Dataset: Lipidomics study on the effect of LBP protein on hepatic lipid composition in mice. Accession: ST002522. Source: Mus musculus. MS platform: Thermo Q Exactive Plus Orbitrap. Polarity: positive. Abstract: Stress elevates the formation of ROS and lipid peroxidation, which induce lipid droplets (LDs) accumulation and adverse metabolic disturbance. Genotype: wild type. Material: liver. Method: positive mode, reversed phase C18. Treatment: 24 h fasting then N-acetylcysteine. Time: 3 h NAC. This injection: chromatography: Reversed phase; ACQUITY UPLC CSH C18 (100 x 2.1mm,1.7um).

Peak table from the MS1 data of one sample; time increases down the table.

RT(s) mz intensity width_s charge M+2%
933 965.6975 2.8e6 6 1 -
933 858.7490 2.2e6 14 - -
933 864.7624 6.9e5 20 - -
935 627.5341 4.5e6 16 - -
935 900.7118 1.9e6 16 - -
935 915.6824 1.5e6 10 - -
935 956.7682 9.1e5 5 - -
935 1055.8803 6.6e5 9 - -
937 1203.3331 9.5e6 5 1 74
937 907.7230 7.6e6 5 - -
937 1202.3327 7.2e6 5 - -
937 885.6704 4.5e6 5 1 -
937 884.7274 3.7e6 6 - -
937 1022.8144 3.6e6 6 1 -
937 220.1754 3.2e6 5 - -
937 220.4262 2.0e6 5 - -
937 220.1823 2.0e6 5 - -
937 467.3148 1.8e6 5 - -
937 603.4404 1.8e6 4 - -
937 1052.8627 1.5e6 4 1 -
937 577.4234 1.5e6 4 - -
937 752.6338 1.4e6 5 - -
937 1038.8466 1.4e6 5 - -
937 671.5026 1.3e6 5 - -
937 713.5488 1.3e6 5 - -
937 645.4877 1.2e6 5 - -
937 901.6445 1.1e6 4 - -
937 973.7259 1.1e6 4 - -
937 751.5601 4.9e5 7 - -
938 1521.0444 5.1e6 13 1 -
938 890.7774 1.8e6 10 1 -
938 1503.0071 1.6e6 36 1 -
938 1524.0688 7.6e5 22 - -
940 740.6750 5.4e6 5 1 -
940 1546.0532 2.2e6 12 1 -
940 873.6942 1.7e6 7 1 -
940 916.7925 1.4e6 7 1 84
940 718.8151 1.4e6 5 - -
940 802.7627 1.2e6 5 - -
940 1458.0205 1.0e6 16 - -
940 636.5548 8.8e5 20 - -
940 1472.9498 7.9e5 12 - -
940 1528.0209 7.0e5 11 1 -
940 824.7667 4.5e5 6 - -
940 1432.0028 3.8e5 6 - -
941 856.7371 6.5e6 15 1 -
941 882.7564 6.2e6 9 - -
941 875.7851 6.1e6 13 - -
941 883.7603 5.8e6 5 1 -
941 834.5989 4.0e6 5 1 28
941 850.7832 3.8e6 9 1 -
941 760.5826 2.9e6 5 1 -
941 810.5983 1.9e6 6 - -
941 792.5519 1.5e6 16 1 -
941 784.5817 1.5e6 7 - -
941 892.7893 1.3e6 28 - -
941 836.7675 1.2e6 4 - -
941 783.5721 1.1e6 6 - -
941 734.5676 7.8e5 46 - -
941 940.8284 6.6e5 9 - -
941 764.5212 4.4e5 9 - -
942 936.7929 1.1e6 9 - -
942 847.6784 6.6e5 5 - -
943 906.7529 9.6e6 6 1 -
943 862.7843 4.8e6 6 1 -
943 797.6618 1.9e6 7 - -
943 834.7521 1.0e6 5 - -
943 765.5762 8.9e5 43 - -
943 651.5337 5.3e5 12 - -
945 230.1884 6.2e6 6 2 -
945 1030.8781 5.7e6 5 1 37
945 932.7672 5.1e6 7 1 -
945 1016.8628 4.1e6 6 1 -
945 941.6974 3.9e6 6 1 -
945 230.4391 3.7e6 6 - -
945 230.1957 3.6e6 6 - -
945 951.7395 3.0e6 6 - -
945 952.7438 2.9e6 5 1 -
945 961.7954 2.6e6 6 - -
945 921.8793 2.2e6 5 - -
945 236.6921 1.9e6 5 - -
945 1003.8512 1.7e6 5 - -
945 236.9430 1.3e6 6 - -
945 903.7427 1.2e6 7 1 -
945 860.7662 1.1e6 6 - -
945 236.6994 9.9e5 9 - -
945 1483.0319 9.3e5 13 1 -
945 967.7127 9.1e5 5 1 -
945 495.4399 7.2e5 5 - -
945 521.4550 6.4e5 9 - -
945 217.1063 5.7e5 10 - -
946 902.8137 7.4e6 13 1 -
946 888.8000 5.6e6 6 1 19
946 848.7652 5.5e6 9 1 -
946 962.8107 3.0e6 6 1 -
946 823.6766 2.4e6 6 1 -
946 230.4464 2.3e6 5 - -
946 1024.8279 1.7e6 16 1 -
946 828.7777 1.6e6 5 1 -
946 313.2727 1.3e6 12 - -
946 204.6772 1.1e6 7 - -
946 859.7521 1.0e6 20 - -
946 204.6829 7.3e5 7 - -
946 839.6515 6.7e5 5 - -
947 958.7813 1.3e6 6 1 -
948 1455.0105 7.8e6 8 1 20
948 849.6918 7.0e6 7 1 -
948 1445.0167 6.1e6 10 1 42
948 547.4708 3.8e6 6 1 -
948 885.7646 2.5e6 8 - -
948 865.6658 1.8e6 5 - -
948 1054.8803 1.2e6 9 - -
948 1419.0019 1.0e6 10 1 -
948 828.7138 9.3e5 5 - -
949 901.7997 4.9e6 6 - -
949 211.1809 4.1e6 7 - -
949 886.7833 2.7e6 6 1 -
949 211.4317 2.4e6 6 - -
949 211.1873 2.3e6 7 - -
949 1427.9928 2.1e6 8 1 36
949 1029.8660 1.4e6 5 - -
949 1014.8464 1.4e6 7 - -
949 949.7245 1.3e6 5 - -
949 577.5162 1.0e6 10 1 -
949 818.7674 7.6e5 5 - -
951 573.4864 4.3e6 7 1 -
951 1480.0216 2.8e6 20 1 -
951 891.6813 2.7e6 6 1 -
951 275.2766 4.6e5 17 - -
952 1498.0525 9.3e6 11 1 -
952 217.6848 5.8e6 14 2 -
952 217.6914 4.4e6 7 - -
952 217.9356 3.5e6 14 - -
952 217.9423 2.5e6 11 - -
952 269.2256 2.3e6 3 - -
952 871.6565 2.0e6 10 - -
952 854.7292 1.7e6 10 - -
954 879.7422 9.4e6 5 1 23
954 938.8065 9.0e6 5 1 -
954 224.4463 8.8e6 4 - -
954 937.7940 8.5e6 5 - -
954 917.6973 6.0e6 5 1 27
954 1775.5021 4.1e6 4 1 -
954 897.2536 3.9e6 4 - -
954 231.1967 1.4e6 8 - -
955 1276.3496 8.8e6 4 - -
955 561.5568 5.1e6 4 1 -
955 883.7576 4.0e6 5 - -
955 853.7255 2.5e6 14 - -
955 629.5483 9.8e5 26 - -
956 909.7709 6.5e6 15 - -
957 230.4394 6.8e6 3 - -
957 961.7942 4.3e6 3 1 -
957 941.6976 2.8e6 4 1 -
957 230.4467 2.8e6 6 - -
957 576.5056 2.4e6 8 - -
957 647.5033 2.1e6 6 - -
957 597.4872 1.8e6 8 - -
957 282.2783 1.2e6 98 - -
958 1016.8634 9.7e6 4 1 -
958 951.7398 8.6e6 7 1 -
958 236.6924 4.9e6 6 - -
958 230.1958 4.6e6 6 - -
958 1002.8462 3.7e6 4 1 -
958 236.9432 3.6e6 4 - -
958 236.6999 2.8e6 4 - -
958 987.8125 2.7e6 4 1 -
958 758.5680 1.1e6 16 - -
959 806.7212 7.8e6 6 1 -
959 967.7117 1.6e6 7 1 -
962 1522.0514 1.5e6 6 1 74
962 1025.8349 1.5e6 11 - -
962 1517.0136 1.3e6 10 - -
962 1494.0211 1.2e6 10 - -
963 942.8402 4.1e6 17 1 -
963 929.8327 3.1e6 6 - -
963 863.7082 2.0e6 4 1 -
963 1475.9833 1.3e6 5 - -
963 680.4791 1.2e6 12 - -
963 636.5553 7.2e5 8 - -
963 1516.0047 5.8e5 5 - -
963 977.7553 5.3e5 5 - -
964 912.7994 7.8e6 6 1 -
964 996.7999 6.0e6 6 1 -
964 889.7231 1.6e6 4 - -
964 765.5761 9.8e5 11 - -
964 849.6931 8.4e5 5 - -
964 628.5379 7.8e5 8 - -
964 1440.9871 7.3e5 5 - -
964 786.5978 6.7e5 5 - -
966 953.7546 5.2e6 7 1 29
966 1447.0323 4.1e6 11 1 -
966 1024.8307 1.9e6 13 - -
966 969.7249 1.4e6 7 - -
966 1421.0193 1.3e6 8 1 -
966 237.2029 1.3e6 13 - -
966 1430.0068 1.2e6 8 1 -
966 1026.8419 6.0e5 8 - -
967 908.7675 8.6e6 17 - -
967 1032.8938 8.4e6 7 1 28
